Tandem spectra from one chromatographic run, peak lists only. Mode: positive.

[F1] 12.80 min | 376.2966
# ++++ >60%
99.0445 / 136.1186 / 149.1017 / 154.1011 / 184.1264 / 203.1019 / 233.0397 / 250.1759 / 251.1423 / 264.1591 / 309.2274 / 316.1907 / 319.2314 / 374.3807

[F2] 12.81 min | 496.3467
# ++++ >60%
494.5652
# +++ 25-60%
177.0888 / 211.0985
# ++ 5-25%
155.0612 / 191.1790 / 193.0145 / 212.1056 / 293.1361 / 311.1468 / 333.1589 / 365.1126 / 370.2770 / 419.2681 / 459.2695

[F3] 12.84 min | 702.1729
# ++++ >60%
355.0700 / 359.0300
# +++ 25-60%
223.0671 / 225.0442 / 285.0085 / 299.0617 / 356.0678
# ++ 5-25%
167.0542 / 281.0494 / 300.0598 / 341.0184 / 357.0677 / 360.0276 / 429.0881

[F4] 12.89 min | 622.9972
# ++++ >60%
540.0049
# +++ 25-60%
477.9824
# ++ 5-25%
125.9894 / 267.9431 / 309.9514 / 393.9754 / 413.9758 / 415.9695 / 455.9839 / 457.9840 / 475.9891 / 558.0182 / 559.0110 / 621.4050

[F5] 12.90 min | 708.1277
# ++++ >60%
357.0676 / 373.0992
# +++ 25-60%
223.0626 / 301.0597 / 355.0702 / 356.0709 / 358.0684 / 359.0667 / 361.0229 / 372.1019 / 431.0867 / 432.0881
# ++ 5-25%
224.0645 / 299.0664

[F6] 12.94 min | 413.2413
# ++++ >60%
301.1411
# +++ 25-60%
189.0177
# ++ 5-25%
123.0472 / 123.0798 / 171.0057 / 209.0769 / 223.1013 / 302.1533 / 411.2079
# + <5%
111.0073 / 122.1077 / 139.0369 / 182.0887 / 291.1852

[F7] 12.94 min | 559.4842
# ++++ >60%
179.1015 / 301.2128 / 556.4394 / 557.4041
# +++ 25-60%
107.0851 / 141.0517 / 141.1375 / 148.0569 / 165.1285 / 204.1267 / 271.0036 / 390.1703 / 500.3760 / 504.2794

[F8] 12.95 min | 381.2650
# ++++ >60%
291.1692 / 336.2296
# +++ 25-60%
206.1172 / 234.1081 / 236.1284 / 292.1694
# ++ 5-25%
178.1263 / 179.1250 / 180.0849 / 223.1836 / 225.1599 / 251.1330 / 333.1693 / 337.2294

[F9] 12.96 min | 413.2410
# ++++ >60%
301.1408
# +++ 25-60%
189.0151
# ++ 5-25%
171.0053 / 302.1436

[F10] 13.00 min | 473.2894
# ++++ >60%
305.1302 / 361.1932
# +++ 25-60%
249.0678
# ++ 5-25%
306.1333 / 355.2020 / 362.1982 / 385.2643 / 413.2628 / 417.2567 / 418.2624 / 471.3670
# + <5%
174.0474 / 307.0906 / 347.1696

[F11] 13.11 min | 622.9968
# ++++ >60%
540.0058
# +++ 25-60%
393.9675 / 558.0120
# ++ 5-25%
231.9305 / 253.1062 / 331.9510 / 351.9622 / 415.9698 / 455.9823 / 458.9726 / 475.9996 / 477.9961 / 559.0179 / 621.4836

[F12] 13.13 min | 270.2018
# ++++ >60%
225.1598
# +++ 25-60%
168.1036 / 207.1505
# ++ 5-25%
98.0633 / 126.0933 / 140.1059 / 167.1193 / 169.1057 / 226.1430
# + <5%
141.1060 / 169.0858

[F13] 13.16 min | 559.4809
# ++++ >60%
99.0486 / 165.0883 / 177.1099 / 292.2108 / 473.4352 / 525.4246 / 557.4286 / 557.4934
# +++ 25-60%
149.0618 / 253.1121 / 259.0565 / 357.0858 / 501.3905 / 501.5060

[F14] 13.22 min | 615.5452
# ++++ >60%
559.5261
# +++ 25-60%
125.0972 / 192.1796 / 196.1028 / 223.0883 / 237.1089 / 275.1470 / 281.1331 / 299.0584 / 301.0605 / 355.0683 / 399.1958 / 613.2509 / 613.5135

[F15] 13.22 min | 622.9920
# ++++ >60%
540.0056
# +++ 25-60%
393.9673 / 477.9919 / 558.0219 / 621.4910
# ++ 5-25%
289.9384 / 290.9211 / 331.9257 / 336.9391 / 413.9856 / 455.9863 / 541.0105 / 620.4879 / 621.4130

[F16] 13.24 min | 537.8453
# ++++ >60%
282.2797
# +++ 25-60%
177.1110 / 299.3071 / 535.3371
# ++ 5-25%
133.0849 / 229.0816 / 254.2455 / 283.2888 / 331.3233 / 333.1861 / 377.2155 / 423.1175 / 461.2738 / 536.3220

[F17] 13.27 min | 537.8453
# ++++ >60%
133.0887 / 282.2793
# +++ 25-60%
177.1089 / 299.3110
# ++ 5-25%
189.1013 / 221.1392 / 281.2989 / 283.1746 / 283.2853 / 289.1646 / 375.1970 / 377.2120 / 455.3284 / 479.2549

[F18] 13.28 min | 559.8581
# ++++ >60%
133.0887 / 188.1051 / 377.2163
# +++ 25-60%
117.0942 / 141.0581 / 144.0801 / 177.1120 / 221.1420 / 237.1148 / 316.9955 / 327.1456 / 375.1922 / 461.3629 / 463.2385

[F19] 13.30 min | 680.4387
# ++++ >60%
495.2659 / 551.3278 / 607.3900
# +++ 25-60%
496.2689 / 608.3953 / 663.4496
# ++ 5-25%
439.2008 / 440.2101 / 552.3334 / 553.3307 / 609.4007 / 664.4559
# + <5%
665.4530

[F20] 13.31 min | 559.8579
# ++++ >60%
133.0855 / 177.1117
# +++ 25-60%
117.0970 / 145.0790 / 166.0870 / 199.1270 / 234.1287 / 283.1743 / 333.2144 / 375.2083 / 419.2037 / 479.2671 / 503.2902 / 557.4382

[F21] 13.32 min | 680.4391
# ++++ >60%
495.2644 / 551.3278 / 607.3903
# +++ 25-60%
496.2692 / 552.3328 / 608.3936 / 663.4518
# ++ 5-25%
439.2045 / 609.3994 / 664.4565
# + <5%
440.2072 / 497.2699 / 553.3327

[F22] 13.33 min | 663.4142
# ++++ >60%
495.2647
# +++ 25-60%
439.2045 / 496.2661 / 551.3270
# ++ 5-25%
383.1428 / 440.2072 / 552.3299 / 607.3889 / 608.4008

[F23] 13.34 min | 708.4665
# ++++ >60%
495.2663 / 551.3285 / 607.3879 / 663.4528
# +++ 25-60%
496.2684 / 552.3316 / 608.3956 / 664.4569
# ++ 5-25%
439.2041 / 440.2080 / 497.2758 / 553.3296 / 609.3971 / 665.4615

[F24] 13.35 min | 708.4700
# ++++ >60%
495.2653 / 551.3252 / 607.3892
# +++ 25-60%
496.2711 / 552.3329 / 608.3932 / 663.4510
# ++ 5-25%
439.2060 / 497.2681 / 553.3400 / 609.3962 / 664.4550
# + <5%
383.1515

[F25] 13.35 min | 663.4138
# ++++ >60%
495.2651
# +++ 25-60%
439.2023 / 551.3270 / 607.3894
# ++ 5-25%
383.1399 / 440.2062 / 496.2715 / 552.3300 / 608.3899
# + <5%
497.2769

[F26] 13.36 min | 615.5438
# ++++ >60%
111.1191 / 113.0603 / 169.0848 / 180.0721 / 235.1301 / 613.5591
# +++ 25-60%
138.0535 / 195.1758 / 209.1938 / 246.1101 / 545.4108 / 558.4714 / 558.5087 / 575.5665

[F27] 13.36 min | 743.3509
# ++++ >60%
685.4315
# +++ 25-60%
686.4374
# ++ 5-25%
687.4389

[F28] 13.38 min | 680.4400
# ++++ >60%
495.2656 / 551.3273 / 607.3895
# +++ 25-60%
496.2675 / 552.3309 / 608.3927 / 663.4515
# ++ 5-25%
439.1996 / 497.2694 / 553.3353 / 609.3936 / 664.4515
# + <5%
440.2036 / 665.4583

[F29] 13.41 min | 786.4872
# ++++ >60%
124.0877 / 783.1813
# +++ 25-60%
784.1783
# ++ 5-25%
123.0918 / 125.0729 / 125.1061 / 125.1409 / 163.0997 / 181.0820 / 251.1261 / 251.2012 / 607.3868 / 652.3781 / 782.1987

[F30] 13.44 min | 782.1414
# ++++ >60%
301.0594 / 355.0697 / 356.0711 / 357.0634
# +++ 25-60%
223.0600 / 285.0104 / 286.0066 / 299.0634 / 300.0626 / 358.0692 / 360.0322 / 361.0271 / 375.0769 / 431.0803

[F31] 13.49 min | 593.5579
# ++++ >60%
310.3115
# +++ 25-60%
311.3115
# ++ 5-25%
226.1900 / 299.1887 / 309.3218 / 327.3358 / 328.3366
# + <5%
171.1398 / 172.1414 / 209.0726 / 236.1344 / 247.0785 / 271.1110 / 281.0922

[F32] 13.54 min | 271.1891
# ++++ >60%
225.1609
# +++ 25-60%
168.1032
# ++ 5-25%
112.0768 / 140.1046 / 167.1194 / 169.0865 / 169.1092 / 207.1486 / 208.1541 / 226.1482
# + <5%
227.1601

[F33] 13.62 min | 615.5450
# ++++ >60%
376.3189 / 559.5117 / 613.5157 / 613.5532
# +++ 25-60%
154.0605 / 157.1382 / 165.0499 / 231.1013 / 267.2559 / 293.0653 / 302.0687 / 317.1086 / 371.9508 / 379.3273

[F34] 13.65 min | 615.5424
# ++++ >60%
194.0908 / 205.1182 / 253.0996 / 351.1421 / 376.3145 / 424.1987 / 495.0003 / 527.4788 / 578.3218 / 613.5691
# +++ 25-60%
146.9984 / 251.0935 / 313.2385 / 499.2623

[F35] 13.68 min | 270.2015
# ++++ >60%
225.1602
# +++ 25-60%
168.1027
# ++ 5-25%
98.0610 / 126.0928 / 140.1081 / 167.1172 / 179.1158 / 207.1481 / 226.1451 / 227.1449
# + <5%
138.0931

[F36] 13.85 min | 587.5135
# ++++ >60%
137.0635 / 147.0879 / 165.0546 / 193.0827 / 237.1237 / 323.1829 / 509.8671 / 584.2719 / 585.5594
# +++ 25-60%
95.0851 / 201.1233 / 207.0989 / 585.4074 / 585.4648

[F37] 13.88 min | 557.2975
# ++++ >60%
273.1794
# +++ 25-60%
274.1843
# ++ 5-25%
137.1094 / 279.1218 / 311.1448 / 499.3753 / 500.3705 / 540.5144
# + <5%
225.2573 / 246.1254 / 271.1588 / 300.0643 / 487.3753 / 501.3775

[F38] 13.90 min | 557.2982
# ++++ >60%
273.1804
# +++ 25-60%
499.3714
# ++ 5-25%
179.0661 / 271.1640 / 274.1844 / 299.0657 / 342.1390 / 500.3778
# + <5%
129.1040 / 196.1004 / 225.0356 / 291.1789 / 386.2883 / 427.2625

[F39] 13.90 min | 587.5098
# ++++ >60%
173.1295 / 251.0904 / 267.1207 / 272.2521 / 293.1096 / 309.1656 / 389.2296 / 585.4422
# +++ 25-60%
181.0735 / 195.0797 / 212.0057 / 220.1737 / 291.2390 / 432.1370

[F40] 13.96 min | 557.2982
# ++++ >60%
273.1797
# ++ 5-25%
121.0651 / 125.0766 / 143.9028 / 153.0127 / 212.1103 / 216.9244 / 259.0568 / 271.1658 / 274.1795 / 298.2988 / 499.3754 / 536.9001 / 554.4258

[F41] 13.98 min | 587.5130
# ++++ >60%
199.7787 / 529.4167 / 585.5397
# +++ 25-60%
101.0753 / 139.0711 / 153.1142 / 231.0591 / 238.1604 / 253.1257 / 298.9663 / 315.1576 / 356.1299 / 376.2869 / 585.4234

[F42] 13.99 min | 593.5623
# ++++ >60%
310.3112
# +++ 25-60%
327.3330
# ++ 5-25%
131.0092 / 132.9937 / 149.0296 / 193.0831 / 198.8639 / 255.9389 / 291.1558 / 309.3245 / 311.3181 / 328.3418 / 501.2708 / 590.5583

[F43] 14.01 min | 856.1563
# ++++ >60%
299.0680 / 355.0687 / 356.0682 / 357.0711 / 358.0713
# +++ 25-60%
223.0643 / 224.0650 / 225.0458 / 285.0101 / 301.0600 / 315.1523 / 359.0442 / 361.0303 / 371.0996

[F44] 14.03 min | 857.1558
# ++++ >60%
855.2023
# ++ 5-25%
223.0639 / 299.0653 / 315.1524 / 356.0663 / 357.0660 / 359.0343 / 361.0280 / 361.0637
# + <5%
343.0095 / 355.0710 / 358.0660

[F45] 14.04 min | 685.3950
# ++++ >60%
123.0419 / 216.9217 / 226.9542 / 239.0932 / 499.3785 / 511.1584 / 615.5782
# +++ 25-60%
237.1080 / 251.0318 / 273.1785 / 301.0870 / 315.1505 / 360.0350 / 553.3281

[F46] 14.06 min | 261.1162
# ++++ >60%
132.9855 / 162.1310 / 164.1074 / 202.1499 / 204.1523 / 218.1391
# +++ 25-60%
115.0555 / 186.0574 / 192.1035 / 201.1191 / 201.1389 / 203.0258 / 220.1679 / 244.1282

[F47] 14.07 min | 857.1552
# ++++ >60%
855.2060
# ++ 5-25%
177.0487 / 223.0662 / 251.0278 / 287.0070 / 303.0395 / 332.8370 / 359.0588 / 375.0810 / 420.8873 / 437.2253 / 478.1107 / 789.4534 / 855.6542

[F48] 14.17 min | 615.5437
# ++++ >60%
216.9223
# +++ 25-60%
218.9213 / 226.9514
# ++ 5-25%
121.0628 / 125.0023 / 158.9623 / 175.0290 / 273.1427 / 274.1183 / 342.8636 / 343.1278 / 569.4066 / 613.4999 / 613.5722

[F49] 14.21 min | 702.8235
# ++++ >60%
226.9514
# ++ 5-25%
158.9644 / 294.9402 / 362.9258 / 430.9136

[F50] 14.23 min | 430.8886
# ++++ >60%
158.9650 / 226.9517
# +++ 25-60%
299.1691
# ++ 5-25%
167.1070 / 249.1616 / 271.1740 / 292.1995 / 298.1623 / 300.1701 / 383.2399 / 387.1906 / 410.2874 / 428.2907 / 429.2784

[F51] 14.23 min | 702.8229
# ++++ >60%
226.9513
# +++ 25-60%
158.9639
# ++ 5-25%
362.9263 / 430.9131
# + <5%
294.9360

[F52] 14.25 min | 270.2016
# ++++ >60%
225.1603
# +++ 25-60%
168.1016
# ++ 5-25%
98.0642 / 126.0923 / 140.1071 / 148.0863 / 167.1171 / 179.1172 / 189.1107 / 207.1513 / 226.1646
# + <5%
254.2840

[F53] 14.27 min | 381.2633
# ++++ >60%
291.1721 / 336.2270
# +++ 25-60%
234.1125
# ++ 5-25%
112.0753 / 126.0947 / 180.1025 / 206.1190 / 225.1557 / 236.1306 / 263.1423 / 279.1687 / 292.1705 / 320.1935 / 337.2309

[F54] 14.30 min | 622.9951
# ++++ >60%
540.0061
# +++ 25-60%
393.9688 / 475.9917 / 477.9898 / 558.0143
# ++ 5-25%
289.9377 / 331.9526 / 351.9582 / 353.9495 / 413.9754 / 415.9725 / 455.9909 / 457.9848 / 541.0103

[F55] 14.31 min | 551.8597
# ++++ >60%
133.0886 / 166.0840 / 433.2725 / 531.3295
# +++ 25-60%
119.1170 / 144.0760 / 156.0769 / 264.2761 / 303.7308 / 320.1934 / 333.1937 / 377.2108 / 431.2874 / 432.2776

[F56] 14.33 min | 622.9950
# ++++ >60%
540.0040
# +++ 25-60%
477.9908 / 558.0145
# ++ 5-25%
289.9421 / 311.9437 / 331.9571 / 333.9469 / 391.9771 / 393.9709 / 413.9758 / 415.9662 / 455.9883 / 475.9901 / 541.0027

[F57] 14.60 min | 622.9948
# ++++ >60%
540.0054
# +++ 25-60%
475.9942 / 477.9889 / 558.0180
# ++ 5-25%
289.9421 / 291.9365 / 331.9560 / 351.9608 / 393.9700 / 413.9754 / 415.9722 / 455.9883 / 457.9821 / 541.0109

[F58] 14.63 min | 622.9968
# ++++ >60%
540.0067
# +++ 25-60%
455.9880 / 477.9871 / 558.0149
# ++ 5-25%
287.9467 / 289.9435 / 331.9543 / 351.9636 / 393.9720 / 413.9771 / 415.9707 / 475.9926 / 478.9847 / 541.0076

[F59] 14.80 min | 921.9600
# ++++ >60%
247.9355 / 422.3495 / 821.9855 / 827.8454
# +++ 25-60%
167.0839 / 271.0195 / 287.1237 / 397.7245 / 543.7100 / 664.2715 / 731.6943 / 738.6412 / 774.1536 / 878.7918

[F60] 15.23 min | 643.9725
# ++++ >60%
602.0223
# +++ 25-60%
151.9770 / 229.0615 / 315.3800 / 358.8028 / 374.1340 / 395.6747 / 420.2761 / 429.9179 / 456.9738 / 474.7862 / 489.7309 / 582.0212 / 590.7906

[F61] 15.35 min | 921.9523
# ++++ >60%
622.0342 / 644.0065
# +++ 25-60%
293.1765 / 474.9473 / 674.5175 / 717.6230 / 731.6682 / 757.8973 / 789.6260 / 792.9733 / 838.7429 / 862.2430

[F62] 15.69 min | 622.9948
# ++++ >60%
540.0065
# +++ 25-60%
477.9895 / 558.0164
# ++ 5-25%
287.9481 / 289.9419 / 331.9543 / 351.9612 / 393.9702 / 413.9771 / 415.9724 / 455.9880 / 457.9842 / 475.9944 / 541.0092

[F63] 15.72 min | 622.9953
# ++++ >60%
540.0054
# +++ 25-60%
477.9902 / 558.0162
# ++ 5-25%
269.9359 / 289.9429 / 331.9533 / 351.9604 / 393.9724 / 413.9760 / 415.9727 / 455.9860 / 457.9853 / 475.9933 / 541.0101

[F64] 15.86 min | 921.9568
# ++++ >60%
622.0257
# +++ 25-60%
243.0817 / 535.6117 / 821.6874 / 823.6834
# ++ 5-25%
215.1370 / 263.1698 / 545.4216 / 616.5754 / 624.0275 / 645.0084 / 786.3303 / 788.9628 / 830.5687

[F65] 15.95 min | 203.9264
# ++++ >60%
167.9196 / 185.9298
# +++ 25-60%
147.9263 / 149.9097 / 168.9246 / 184.9553
# ++ 5-25%
98.9401 / 111.0811 / 130.9243 / 143.0050 / 170.9794 / 178.9212 / 186.9562 / 188.9963

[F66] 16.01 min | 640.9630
# ++++ >60%
602.0235
# +++ 25-60%
227.9862 / 281.0671 / 349.8392 / 368.1211 / 371.9801 / 373.9952 / 432.6543 / 435.7682 / 437.4871 / 472.8865 / 491.8129 / 534.8478 / 562.0235

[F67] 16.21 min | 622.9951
# ++++ >60%
540.0060
# +++ 25-60%
477.9899 / 558.0168
# ++ 5-25%
289.9435 / 331.9523 / 351.9602 / 353.9567 / 393.9715 / 413.9786 / 415.9721 / 455.9887 / 457.9830 / 475.9945 / 541.0102

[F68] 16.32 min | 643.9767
# ++++ >60%
602.0187
# +++ 25-60%
220.9344 / 373.9746 / 472.8583 / 561.7460 / 641.6758
# ++ 5-25%
173.0271 / 215.0210 / 392.8314 / 419.9051 / 455.9922 / 527.9855 / 582.0269 / 603.0051

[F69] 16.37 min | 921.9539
# ++++ >60%
622.0200 / 643.9856 / 678.9862
# +++ 25-60%
111.0807 / 300.9707 / 302.9075 / 321.8804 / 637.8044 / 677.9513 / 706.1323 / 764.6412 / 780.1733 / 833.2219 / 870.5521

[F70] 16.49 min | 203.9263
# ++++ >60%
166.9409 / 185.9268
# +++ 25-60%
150.9131 / 167.9173 / 186.9318
# ++ 5-25%
130.9173 / 132.9079 / 149.9017 / 168.9274 / 177.9217 / 184.9608 / 186.0521 / 187.9253 / 188.0330

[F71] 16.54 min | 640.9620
# ++++ >60%
602.0217
# +++ 25-60%
330.9482 / 572.9415
# ++ 5-25%
315.8500 / 392.8133 / 435.9297 / 459.7849 / 524.6871 / 542.9384 / 567.2634 / 568.7343 / 581.7288 / 613.7589 / 637.9578

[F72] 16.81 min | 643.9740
# ++++ >60%
602.0222
# +++ 25-60%
280.0340 / 314.9181 / 356.8273 / 357.1826 / 408.8053 / 494.0050 / 507.3966 / 582.0090

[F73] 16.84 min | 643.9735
# ++++ >60%
602.0255
# ++ 5-25%
354.8240 / 393.9831 / 394.9811 / 413.9244 / 582.8937 / 588.0942 / 604.0264

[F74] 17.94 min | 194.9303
# ++++ >60%
135.0451
# +++ 25-60%
107.0507
# ++ 5-25%
136.0500
# + <5%
141.1329

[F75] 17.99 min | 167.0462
# ++++ >60%
151.0244
# +++ 25-60%
133.0144
# ++ 5-25%
134.0114 / 149.0496 / 152.0231 / 156.9972
# + <5%
104.1369 / 115.0089 / 120.0806 / 135.0087 / 135.9929

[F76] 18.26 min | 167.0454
# ++++ >60%
151.0242
# +++ 25-60%
120.0827 / 133.0158 / 152.0233
# ++ 5-25%
100.9943 / 110.9147 / 119.0021 / 151.0782 / 153.0164 / 156.9984 / 161.9079

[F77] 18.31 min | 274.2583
# ++++ >60%
256.2635
# +++ 25-60%
102.0940 / 106.0886 / 230.2530
# ++ 5-25%
100.0764 / 107.0963 / 113.0847 / 126.0574 / 126.0930 / 186.0892 / 190.9766 / 212.2356 / 240.1092 / 257.2605

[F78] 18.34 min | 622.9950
# ++++ >60%
540.0070
# +++ 25-60%
393.9714 / 477.9905 / 558.0170
# ++ 5-25%
269.9369 / 287.9477 / 289.9442 / 331.9542 / 351.9621 / 413.9764 / 415.9733 / 455.9895 / 475.9956 / 541.0120

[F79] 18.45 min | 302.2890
# ++++ >60%
284.2995
# +++ 25-60%
102.0961 / 106.0874 / 116.9811 / 143.0732 / 166.9785 / 186.1110 / 221.0824 / 242.1296 / 242.1746 / 243.0869 / 258.2838 / 272.0964 / 285.3008

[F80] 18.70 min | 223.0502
# ++++ >60%
165.0166 / 192.0020 / 207.0342 / 209.0101
# +++ 25-60%
130.9949 / 147.0084 / 155.1235 / 165.9509 / 169.0340 / 191.0035 / 193.0027 / 197.0131 / 197.1273 / 214.9995

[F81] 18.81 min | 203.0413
# ++++ >60%
185.0424 / 186.0478
# ++ 5-25%
96.9415 / 112.0170 / 116.9853 / 123.0388 / 125.0047 / 126.0108 / 144.1028 / 153.0652 / 168.9191 / 171.0254 / 184.0303 / 187.0517

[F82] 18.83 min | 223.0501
# ++++ >60%
191.0006 / 207.0305 / 209.0074
# +++ 25-60%
149.0491 / 168.0782 / 193.0143 / 197.0140 / 203.0174 / 208.0401
# ++ 5-25%
122.1043 / 133.1114 / 192.9927 / 198.9545 / 215.9828

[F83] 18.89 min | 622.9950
# ++++ >60%
540.0079
# +++ 25-60%
477.9891 / 558.0172
# ++ 5-25%
289.9431 / 331.9537 / 351.9630 / 373.9657 / 393.9708 / 413.9771 / 415.9717 / 455.9875 / 457.9847 / 475.9940 / 541.0075

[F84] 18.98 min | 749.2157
# ++++ >60%
229.0564 / 659.2871 / 660.2704
# +++ 25-60%
227.9877 / 324.1907 / 364.2280 / 410.1834 / 441.3269 / 451.1928 / 524.2650 / 563.3212 / 613.2531 / 679.0241 / 703.2698

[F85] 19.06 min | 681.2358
# ++++ >60%
591.2759
# +++ 25-60%
104.1281 / 117.0936 / 193.0891 / 323.1498 / 325.1672 / 340.0383 / 351.1498 / 381.1548 / 496.2444 / 545.2607 / 592.2673 / 592.3218 / 635.2658

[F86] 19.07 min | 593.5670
# ++++ >60%
310.3127
# +++ 25-60%
327.3374
# ++ 5-25%
125.0960 / 151.1415 / 163.0745 / 201.0856 / 239.0935 / 245.1097 / 257.0558 / 267.1341 / 282.2757 / 309.3220 / 311.3138 / 328.3411

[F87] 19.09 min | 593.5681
# ++++ >60%
310.3114
# +++ 25-60%
327.3339
# ++ 5-25%
142.1048 / 161.1344 / 279.0840 / 284.2914 / 289.1372 / 309.3233 / 311.3148 / 328.3306 / 337.2336 / 434.2299 / 591.3759
# + <5%
299.0724

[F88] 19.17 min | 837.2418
# ++++ >60%
263.2169 / 265.1095 / 747.2977
# +++ 25-60%
106.9115 / 139.0632 / 238.1148 / 283.1612 / 327.1408 / 343.2096 / 414.2177 / 467.0626 / 561.3757 / 745.2773 / 791.3008

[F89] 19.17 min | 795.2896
# ++++ >60%
173.0807 / 705.3422
# +++ 25-60%
139.0752 / 140.0762 / 173.0040 / 193.0497 / 193.1686 / 222.1187 / 245.0417 / 365.2053 / 481.1276 / 538.3151 / 749.3295 / 750.3590

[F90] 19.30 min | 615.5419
# ++++ >60%
123.0424 / 173.0780 / 216.1136 / 240.0930 / 281.1016 / 299.1037 / 311.1537 / 613.3052
# +++ 25-60%
103.1283 / 297.1723 / 299.1496 / 305.2135 / 413.1424 / 535.3426

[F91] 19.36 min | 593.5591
# ++++ >60%
310.3125
# ++ 5-25%
111.0863 / 309.3290 / 311.3129 / 327.3412 / 328.3490
# + <5%
517.2820 / 566.3528

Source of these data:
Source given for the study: Colostethus panamansis
Instrument: maXis
This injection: medium: R2A broth; extract: ethyl acetate; setting: ventral skin
Data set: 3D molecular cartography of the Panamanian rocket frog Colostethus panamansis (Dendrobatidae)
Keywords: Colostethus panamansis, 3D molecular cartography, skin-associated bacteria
